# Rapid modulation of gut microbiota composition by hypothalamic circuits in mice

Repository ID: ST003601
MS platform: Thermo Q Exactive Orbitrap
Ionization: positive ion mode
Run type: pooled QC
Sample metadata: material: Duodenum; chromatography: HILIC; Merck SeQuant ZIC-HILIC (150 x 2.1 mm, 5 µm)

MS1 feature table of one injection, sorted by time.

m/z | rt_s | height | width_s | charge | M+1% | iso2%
60.0446 | 6 | 3.5e5 | 12 | - | - | -
79.9897 | 6 | 2.8e5 | 12 | - | - | -
83.0565 | 6 | 7.7e4 | 12 | - | - | -
84.0573 | 13 | 4.8e5 | 17 | - | - | -
83.0805 | 16 | 1.8e5 | 16 | - | - | -
82.0526 | 19 | 7.9e4 | 33 | - | - | -
96.0573 | 19 | 5.8e4 | 13 | - | - | -
122.0712 | 19 | 4.1e4 | 46 | - | - | -
83.0578 | 23 | 3.9e5 | 29 | - | - | -
83.0404 | 23 | 1.8e5 | 46 | - | - | -
744.5532 | 26 | 4.8e4 | 43 | - | - | -
81.0252 | 26 | 4.8e4 | 39 | - | - | -
60.0810 | 29 | 6.6e4 | 52 | - | - | -
224.0114 | 29 | 3.8e4 | 46 | - | - | -
192.9444 | 29 | 3.7e4 | 29 | - | - | -
132.1018 | 32 | 1.2e6 | 33 | - | - | -
84.0807 | 32 | 1.2e6 | 26 | - | - | -
74.0964 | 32 | 1.2e6 | 19 | - | - | -
105.0423 | 32 | 1.2e6 | 36 | - | - | -
64.0160 | 32 | 9.0e5 | 20 | - | - | -
79.9898 | 32 | 4.2e5 | 29 | - | - | -
76.0393 | 32 | 2.2e5 | 23 | - | - | -
148.9933 | 32 | 1.9e5 | 39 | - | - | -
121.9743 | 32 | 8.7e4 | 39 | - | - | -
95.0636 | 32 | 5.8e4 | 29 | - | - | -
62.0603 | 32 | 5.0e4 | 46 | - | - | -
112.0869 | 32 | 4.6e4 | 36 | - | - | -
140.0818 | 32 | 3.7e4 | 46 | - | - | -
131.0814 | 32 | 3.7e4 | 43 | - | - | -
84.0442 | 36 | 9.2e4 | 23 | - | - | -
98.0712 | 36 | 6.9e4 | 46 | - | - | -
159.1239 | 36 | 5.4e4 | 20 | - | - | -
81.9879 | 36 | 4.4e4 | 39 | - | - | -
137.0821 | 36 | 4.0e4 | 46 | - | - | -
156.0767 | 36 | 3.8e4 | 46 | - | - | -
88.0756 | 39 | 4.8e5 | 43 | - | - | -
98.0600 | 39 | 3.1e5 | 29 | - | - | -
97.0759 | 39 | 5.1e4 | 52 | - | - | -
84.0807 | 45 | 1.4e6 | 27 | - | - | -
96.0637 | 45 | 4.3e5 | 53 | - | - | -
94.0525 | 45 | 4.3e5 | 20 | 1 | 13 | 14
85.0760 | 45 | 3.7e4 | 46 | - | - | -
309.2421 | 52 | 9.6e5 | 10 | - | - | -
353.2683 | 55 | 1.4e6 | 10 | - | - | -
369.3512 | 55 | 1.4e6 | 14 | 1 | 27 | -
351.2527 | 55 | 8.0e5 | 10 | - | - | -
279.2315 | 55 | 2.7e5 | 14 | - | - | -
312.2893 | 55 | 1.8e5 | 24 | - | - | -
200.1645 | 55 | 8.5e4 | 34 | - | - | -
224.1856 | 59 | 1.4e6 | 24 | - | - | -
121.0647 | 59 | 1.3e6 | 20 | - | - | -
171.1491 | 59 | 9.4e5 | 17 | - | - | -
180.1018 | 59 | 5.4e5 | 17 | - | - | -
102.0913 | 59 | 4.8e5 | 17 | - | - | -
139.1117 | 59 | 4.0e5 | 10 | - | - | -
179.0636 | 59 | 3.6e5 | 27 | - | - | -
118.0651 | 59 | 3.5e5 | 24 | - | - | -
212.1280 | 59 | 2.7e5 | 14 | - | - | -
251.1851 | 59 | 2.4e5 | 20 | - | - | -
269.1745 | 59 | 2.2e5 | 14 | - | - | -
321.2420 | 59 | 2.2e5 | 20 | - | - | -
344.2427 | 59 | 1.7e5 | 14 | - | - | -
386.2534 | 59 | 1.6e5 | 20 | - | - | -
323.2579 | 59 | 1.6e5 | 20 | - | - | -
362.2891 | 59 | 1.6e5 | 20 | - | - | -
327.2526 | 59 | 1.4e5 | 20 | - | - | -
309.2061 | 59 | 1.3e5 | 17 | - | - | -
386.2168 | 59 | 9.4e4 | 24 | - | - | -
284.1854 | 59 | 8.1e4 | 40 | - | - | -
214.1800 | 59 | 7.8e4 | 27 | - | - | -
175.1317 | 59 | 7.3e4 | 34 | - | - | -
83.0493 | 59 | 6.1e4 | 17 | - | - | -
501.3070 | 62 | 1.5e6 | 14 | - | - | -
84.0574 | 62 | 1.1e6 | 14 | 1 | 7 | -
60.0447 | 62 | 1.1e6 | 14 | - | - | -
261.1265 | 62 | 9.6e5 | 14 | - | - | -
427.3243 | 62 | 8.3e5 | 10 | - | - | -
342.2383 | 62 | 7.3e5 | 10 | - | - | -
239.1486 | 62 | 4.7e5 | 20 | - | - | -
291.1700 | 62 | 4.5e5 | 10 | - | - | -
83.0806 | 62 | 4.0e5 | 14 | - | - | -
67.0418 | 62 | 3.8e5 | 125 | - | - | -
388.2537 | 62 | 3.2e5 | 14 | - | - | -
110.0200 | 62 | 2.6e5 | 14 | - | - | -
83.0646 | 62 | 2.4e5 | 17 | - | - | -
358.2332 | 62 | 2.4e5 | 10 | - | - | -
391.2848 | 62 | 2.3e5 | 24 | - | - | -
520.3307 | 62 | 2.2e5 | 20 | - | - | -
285.2167 | 62 | 2.2e5 | 30 | - | - | -
277.1545 | 62 | 2.1e5 | 10 | - | - | -
480.2786 | 62 | 2.0e5 | 14 | - | - | -
259.1649 | 62 | 1.4e5 | 10 | - | - | -
564.3586 | 62 | 8.2e4 | 56 | - | - | -
156.1019 | 62 | 6.7e4 | 37 | - | - | -
83.0515 | 62 | 6.6e4 | 24 | - | - | -
314.2069 | 66 | 2.7e5 | 13 | - | - | -
413.2754 | 66 | 2.6e5 | 10 | - | - | -
385.2442 | 66 | 2.5e5 | 10 | - | - | -
181.1334 | 66 | 1.9e5 | 10 | - | - | -
208.1331 | 66 | 1.7e5 | 14 | - | - | -
